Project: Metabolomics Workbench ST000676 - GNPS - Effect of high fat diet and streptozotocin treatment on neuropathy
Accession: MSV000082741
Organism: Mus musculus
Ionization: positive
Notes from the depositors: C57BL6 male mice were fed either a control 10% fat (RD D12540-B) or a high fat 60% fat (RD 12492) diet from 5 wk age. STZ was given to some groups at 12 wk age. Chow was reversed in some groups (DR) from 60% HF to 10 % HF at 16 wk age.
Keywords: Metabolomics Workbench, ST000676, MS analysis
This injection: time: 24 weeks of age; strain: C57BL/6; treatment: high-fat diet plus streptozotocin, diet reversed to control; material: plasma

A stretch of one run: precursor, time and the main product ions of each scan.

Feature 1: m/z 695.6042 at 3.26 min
strong (>30%): 351.3098 695.5978
medium (5-30%): 580.5416
weak (<5%): 350.3026

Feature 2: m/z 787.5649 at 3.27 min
strong (>30%): 787.5651 443.2668
medium (5-30%): 727.5444 309.2105 667.5198 383.2500 653.5150
weak (<5%): 635.4962 401.2579 727.4692

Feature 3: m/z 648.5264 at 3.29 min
strong (>30%): 607.5003 323.2222
weak (<5%): 625.5056 616.1816 590.3499 302.1435 341.2289 303.1436

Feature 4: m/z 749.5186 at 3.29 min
strong (>30%): 749.5219 689.4987
medium (5-30%): 465.2480 629.4782 367.2822 615.4660 615.4445 405.2314
weak (<5%): 437.2650 616.1798 391.2166 437.1718 708.4311 707.4847 184.0719

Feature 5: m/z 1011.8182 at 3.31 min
strong (>30%): 1011.8120 667.5194
medium (5-30%): 727.5396 951.6935 951.6232
weak (<5%): 951.7855 727.3763 1008.5718 951.5840 309.2099 727.4630

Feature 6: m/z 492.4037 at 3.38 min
strong (>30%): 102.1271 492.4044
medium (5-30%): 432.2411
weak (<5%): 419.2452 149.0239 101.1084 475.2915 301.1407 475.1927 391.2965 363.1705 391.2784

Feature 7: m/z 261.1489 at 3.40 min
strong (>30%): 98.9752 160.0021 158.9971
medium (5-30%): 201.0200 226.1800 244.1639 140.0022 99.9815 159.0322 141.0045 244.1319 201.0651 159.1182 201.1267 56.9621 226.1042 140.9597 57.0707 203.0277 202.0977 59.0659 160.0322

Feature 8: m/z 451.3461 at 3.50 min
strong (>30%): 451.3498
medium (5-30%): 59.0622 60.0634 173.0802
weak (<5%): 60.0824 433.4008 392.1024 350.2454 278.9282 301.1427 392.2940 61.0858 128.9541 88.1168 410.3590 350.3466 149.0229 392.2771

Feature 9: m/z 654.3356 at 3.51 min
strong (>30%): 637.3170
medium (5-30%): 654.3393 581.2545
weak (<5%): 525.1796 353.1862

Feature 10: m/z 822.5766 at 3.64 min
strong (>30%): 822.5732
medium (5-30%): 389.2687 371.2600 353.2506
weak (<5%): 629.5110 335.2413 432.2401 431.2438 804.5735 805.5752 617.1672 611.5020 253.1954 760.6658 184.0672 698.9375 629.5429 271.2119 415.2006 184.0798 307.2356 745.4534

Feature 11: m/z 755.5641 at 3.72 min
strong (>30%): 480.2805 498.2911 755.5616 738.5386
medium (5-30%): 462.2693 337.2527 355.2663
weak (<5%): 126.0211

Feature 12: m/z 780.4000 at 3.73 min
strong (>30%): 780.4083
medium (5-30%): 184.0716 618.1864
weak (<5%): 763.5247 752.4363 219.1737 617.1657 676.2227 763.5058 763.3793 736.4218 720.0786 718.2386 750.2614 736.1863 674.1497 413.2672 616.1703 720.3890 390.3461 616.2036

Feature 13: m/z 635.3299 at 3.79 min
strong (>30%): 635.3276
medium (5-30%): 579.2640 523.2021 467.1398
weak (<5%): 219.1733 618.1884 361.1013 163.1101 271.2066 279.1126 335.1732 223.0506 241.1952 573.1793 215.1427 305.0393 297.1276 411.0735

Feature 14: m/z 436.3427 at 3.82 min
strong (>30%): 436.3465 391.2861 149.0217
medium (5-30%): 167.0322 279.1595
weak (<5%): 261.0411 377.1286 419.3193 419.3427 88.1127 113.1317 401.2976 261.1494 71.0928 395.1133 377.1105 279.1817 275.1753 261.1608 59.0670

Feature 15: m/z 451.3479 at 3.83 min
strong (>30%): 451.3502
medium (5-30%): 59.0624 60.0630
weak (<5%): 392.2730 433.3664 395.2179 301.1442 173.0765 149.0207 60.0891 111.0839 60.0722 128.9485 60.0811 61.0838

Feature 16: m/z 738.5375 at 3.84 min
strong (>30%): 480.2742 738.5281 348.3256 498.2979
medium (5-30%): 616.1896 429.2468 462.2679 126.0221 720.4902 651.3546 462.2901 696.0997 617.2137 580.5470 496.6990 211.1511 355.2604 88.1164 498.2708
weak (<5%): 391.2868 355.2962 337.2569

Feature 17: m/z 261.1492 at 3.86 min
strong (>30%): 98.9758 141.0022 220.1059 158.9984 261.1476
medium (5-30%): 200.9748 88.1163 142.0840 199.0187 159.0291 93.0729 159.9980

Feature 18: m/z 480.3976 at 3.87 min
strong (>30%): 480.3966 88.1122
medium (5-30%): 89.1158 167.9945 462.2494 463.3881 90.1170 445.3747 462.3629
weak (<5%): 90.0889 281.0511 88.0786 149.0248 463.3583 427.3500 349.3193 445.4076 356.0052 355.0710 121.1005 463.3270 102.1298

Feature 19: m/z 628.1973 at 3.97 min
strong (>30%): 371.1012 355.0692 628.1985
medium (5-30%): 445.1212 223.0627 266.9989 341.0178 281.0504 429.0876 593.1622 297.0801 611.1713
weak (<5%): 207.0310 241.0732 611.3183 389.1171

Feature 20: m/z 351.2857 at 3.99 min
strong (>30%): 351.2889
medium (5-30%): 128.9517 244.9274 316.2021
weak (<5%): 263.0578 208.1125 333.3245 268.9993 137.1307 205.0170 127.0851 334.0029 317.0605 315.3055 298.9107 127.1162 211.1687 69.0725 189.1598 315.2892 135.0897 268.9030

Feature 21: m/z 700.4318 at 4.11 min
strong (>30%): 700.4319
medium (5-30%): 640.1685 659.2827
weak (<5%): 638.1533 596.1750 658.1599 639.1624 482.2620 602.5283 654.1357 665.4887 483.3705 665.5208 427.2750 523.1501 580.5533 658.1853 683.5079 698.2045 580.5284 616.1866 264.0944

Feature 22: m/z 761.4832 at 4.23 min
strong (>30%): 761.4909 219.1728
medium (5-30%): 744.4637 701.3997
weak (<5%): 614.1894 184.0748 602.4178 614.1705 598.2927 744.5864 743.5323 483.3459 688.3865 699.3560 371.3136 744.4264 195.1303 179.1062 550.5150 413.2625 506.1025 632.3301

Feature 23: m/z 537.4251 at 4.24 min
strong (>30%): 537.4282
medium (5-30%): 59.0620
weak (<5%): 282.0597 375.2784 361.1068 281.0602 433.2812 400.0750 123.0947 520.1210 375.2948

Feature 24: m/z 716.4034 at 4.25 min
strong (>30%): 716.4103 699.3807 614.1855
medium (5-30%): 565.3008 119.0842 563.2804 431.2288 656.1211
weak (<5%): 411.2086 285.1688 417.2267 326.3439 654.0818 413.2193 616.1695 654.1462 438.1981 497.2009 555.1605 391.2821 419.1983 539.2864

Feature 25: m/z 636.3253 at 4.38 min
strong (>30%): 619.2935
medium (5-30%): 589.2994 589.2748
weak (<5%): 563.2251 619.1733

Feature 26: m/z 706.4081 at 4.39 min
strong (>30%): 706.4071
medium (5-30%): 646.1698 660.1534 413.2722 88.1118 660.1334 301.1361 678.1664 618.1951 616.1720 88.1203
weak (<5%): 184.0685 646.1196 646.1411 439.3620 427.3103 413.2559 413.2879 369.3595 670.2689

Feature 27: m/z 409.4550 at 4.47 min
strong (>30%): 409.4529
medium (5-30%): 392.2877 149.0224 150.0253
weak (<5%): 167.0325 280.1618 168.0354 213.2311 241.2640 262.1542 279.1572 71.0852

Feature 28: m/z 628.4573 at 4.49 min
strong (>30%): 628.4595 611.4342
medium (5-30%): 350.3405 119.0842 587.4200
weak (<5%): 610.4460 569.3546 374.2272 135.0785 331.3067 371.1003 355.0739 477.3596 237.1392 414.2706 294.2392 281.1496 618.1833 617.1708 356.2254 477.3437 570.1698

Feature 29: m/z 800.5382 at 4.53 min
strong (>30%): 782.5709 783.5966 480.2797
medium (5-30%): 498.2898 392.2890 766.5685 184.0726 410.4554 391.2857 409.4525 393.2912 462.2666
weak (<5%): 149.0221 59.0615

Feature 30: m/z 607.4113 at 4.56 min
strong (>30%): 607.4176 589.4720
medium (5-30%): 352.2546 353.2554 334.2407 335.2422 571.4582 59.0620 590.4684
weak (<5%): 217.1030 124.0068 184.0699 252.2736 349.2676 571.5146 410.3905 467.2214 349.2488 367.2806 571.4850 329.2518 348.2492

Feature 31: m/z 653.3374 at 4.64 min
strong (>30%): 653.3394
medium (5-30%): 616.1826 413.2711 617.1749 622.3226 447.1575
weak (<5%): 609.1384 353.2008 447.1854 417.1591 635.4539 262.9777 590.9483 566.4358 635.1710 591.1799 486.2812 405.2461 391.1148 618.5117 549.3445 391.0959

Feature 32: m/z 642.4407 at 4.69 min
strong (>30%): 625.4127 642.4397 625.3241
medium (5-30%): 505.3548 119.0852 385.2928 487.3432 569.2662
weak (<5%): 239.2350 512.1973 513.2008 491.3403 357.2627 624.3223

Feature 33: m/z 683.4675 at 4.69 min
strong (>30%): 623.3187 683.4621
medium (5-30%): 622.3165 567.2549 511.1938 510.1904 566.2563
weak (<5%): 643.2916 59.0613 455.1320 509.1818 621.3040 336.1812 624.3304

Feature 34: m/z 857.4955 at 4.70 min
strong (>30%): 857.4910 797.4302
medium (5-30%): 579.2607 643.3020 275.0814 361.0959
weak (<5%): 219.1731 639.3451

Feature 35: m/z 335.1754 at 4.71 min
strong (>30%): 335.1773
medium (5-30%): 271.2013 279.1204 243.1677 271.2178 277.1381 215.1467 128.9478 283.1456
weak (<5%): 281.1306 159.0773 149.0188 173.1363 57.0691 172.9404 121.0292 256.9692 57.0738 121.0998

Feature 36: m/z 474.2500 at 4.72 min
strong (>30%): 418.1632
medium (5-30%): 417.1605 147.0196 362.1005
weak (<5%): 165.0301 229.0032 361.1003 305.0333 210.9907 148.0233 306.0367 148.1189

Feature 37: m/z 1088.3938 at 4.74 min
strong (>30%): 616.1775 644.2953
medium (5-30%): 621.3035 643.2759 1028.5757 468.2497 467.2450 621.3442 451.3731 468.2271 966.3839
weak (<5%): 734.2568 638.3530 1070.5355 468.3623 529.3334 1027.1571 451.4237

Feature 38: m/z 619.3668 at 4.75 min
strong (>30%): 546.1578 334.2370 560.1860 601.4897 560.1544 559.1625 456.3403 509.1836
medium (5-30%): 81.0703

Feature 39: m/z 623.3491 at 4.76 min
strong (>30%): 511.1936 567.2574 510.1913
medium (5-30%): 455.1303 454.1266 566.2523 223.0515 336.1808 280.1184 224.0540 279.1152 272.2083 337.1848 509.1873 335.1773 281.1207 271.2039 273.2122
weak (<5%): 225.0571 435.1628 453.1213 398.0622

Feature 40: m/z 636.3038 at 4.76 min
strong (>30%): 619.4860 601.4803
medium (5-30%): 621.3250 601.4611 621.3071 636.3092 219.1718 619.3907 623.2994 509.2059 621.2841 335.2560
weak (<5%): 600.4882 133.0850 619.4480 565.2460 184.0724 619.1572

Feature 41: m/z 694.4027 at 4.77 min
strong (>30%): 694.4036
medium (5-30%): 579.5373 74.0971
weak (<5%): 621.3094 407.2589 509.1930 692.1797

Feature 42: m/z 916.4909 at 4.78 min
strong (>30%): 621.3150 638.3409
medium (5-30%): 565.2499 509.1905 916.4948
weak (<5%): 335.1758

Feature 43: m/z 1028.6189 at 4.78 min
strong (>30%): 621.3137 638.3401
medium (5-30%): 1028.6238 565.2492
weak (<5%): 509.1929 391.2861

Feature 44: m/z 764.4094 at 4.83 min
strong (>30%): 621.3075
medium (5-30%): 143.1532 663.3218 565.2498 509.1866 579.5339 704.3016 144.1555
weak (<5%): 144.1119 306.2798 617.1852 143.1168 335.1749

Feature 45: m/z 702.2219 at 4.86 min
strong (>30%): 702.2196 371.1028 355.0699 445.1221 429.0892
medium (5-30%): 643.2958 341.0194 223.0648 667.1831 281.0517 297.0835 266.9995 184.0737
weak (<5%): 519.1437 207.0313 685.1972 315.0937 644.3299 616.1823 667.5191 369.2231 149.0461

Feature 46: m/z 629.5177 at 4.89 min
strong (>30%): 371.2574 389.2693 353.2505
medium (5-30%): 335.2383 253.1996 611.5165 350.3454 325.2523 612.4364 351.3435 271.2114
weak (<5%): 307.2431 611.4951 301.1379 611.4747 239.0920 239.1425 159.1177 612.3049 569.3288 594.4137

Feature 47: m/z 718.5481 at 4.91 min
strong (>30%): 718.5478 616.1786
medium (5-30%): 617.1819 414.3008 478.3016 654.5477
weak (<5%): 460.2885 97.0761 557.1669

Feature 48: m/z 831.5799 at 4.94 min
strong (>30%): 831.5750 413.2669 441.2984
weak (<5%): 702.3757 711.5007 219.1779 758.4400

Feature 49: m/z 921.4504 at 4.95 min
strong (>30%): 921.4509 643.2961 301.1418

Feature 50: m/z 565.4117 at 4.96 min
strong (>30%): 509.1911 565.4115 413.3281 431.3406
medium (5-30%): 453.1287 223.0527 431.3184 129.0553 524.3888 147.0635 335.1703 397.0723 547.4036 215.1486 509.2243 321.0237 535.2344 335.1849 279.1181 547.2831 69.0368 102.1246

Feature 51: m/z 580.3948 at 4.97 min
strong (>30%): 302.1456 301.1421 580.4029 429.3040
medium (5-30%): 563.3795 177.0894 295.2257 119.0846 381.2752 235.2043 545.4896
weak (<5%): 527.4815 545.5096 277.2226 191.1793 563.5229 302.0772 369.2725 413.2927

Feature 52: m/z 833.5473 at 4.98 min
strong (>30%): 833.5464
medium (5-30%): 816.5162 648.5087 219.1729 760.4503
weak (<5%): 414.2745 311.2580 598.3648 598.3417 704.4072 542.2974 542.2731 760.4890 312.2636 413.2687 324.1271 443.3136 443.2953 775.5534 640.5052 573.4796 770.4918

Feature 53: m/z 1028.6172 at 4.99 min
strong (>30%): 621.3113 638.3400 1028.6202
medium (5-30%): 391.2855 565.2488

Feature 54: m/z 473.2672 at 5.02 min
strong (>30%): 473.2628 417.1607
medium (5-30%): 59.0612 413.2664
weak (<5%): 361.0895 414.2950 147.0167 301.1368 414.2785 455.3587 88.1092 165.0302 210.9884 195.2018 228.9866 350.9721 414.2570 438.4049 417.3769 417.2038 410.9171

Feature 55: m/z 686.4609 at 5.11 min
strong (>30%): 391.2848 279.1581 149.0223
medium (5-30%): 686.4645 167.0328 205.0850 645.2993 408.3113
weak (<5%): 261.1497 113.1324

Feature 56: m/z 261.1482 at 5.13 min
strong (>30%): 98.9737 140.0010 201.0560 208.1714 158.9936 141.0073
medium (5-30%): 99.9805 159.0390 98.9857 57.0688 160.0320 105.0262

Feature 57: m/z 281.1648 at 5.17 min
strong (>30%): 151.0276 150.0253 149.0220
medium (5-30%): 281.1645 207.0910 206.0901
weak (<5%): 205.0845 122.0316 121.0270 123.0309

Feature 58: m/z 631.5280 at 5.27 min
strong (>30%): 391.2829 373.2733 614.1758 355.2593 352.3545 355.2747
medium (5-30%): 572.3870 446.3699 631.5208 353.3534 569.1678 353.1773 614.2020 614.3640 603.1838 544.4523 343.2797 146.9804 629.4388 572.3672 572.4455
weak (<5%): 59.0608

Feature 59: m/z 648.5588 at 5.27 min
strong (>30%): 391.2844 373.2749 355.2619 648.5533
medium (5-30%): 631.5330 337.2510
weak (<5%): 613.5270 159.1136 319.2442

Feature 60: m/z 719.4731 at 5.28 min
strong (>30%): 617.1799
medium (5-30%): 184.0721 719.4767 616.1772 702.4446 219.1732
weak (<5%): 441.2990 558.1672 618.1689

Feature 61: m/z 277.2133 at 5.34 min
strong (>30%): 235.1690 277.2161
medium (5-30%): 179.1068
weak (<5%): 57.0728

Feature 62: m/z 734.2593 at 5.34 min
strong (>30%): 616.1803
medium (5-30%): 674.2314 734.2563
weak (<5%): 638.1639

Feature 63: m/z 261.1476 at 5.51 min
strong (>30%): 261.1457 160.0089 159.0365 201.0594 98.9724 140.0036 99.9768 244.1192 158.9902
medium (5-30%): 226.1897 133.0680 159.0280 141.0195
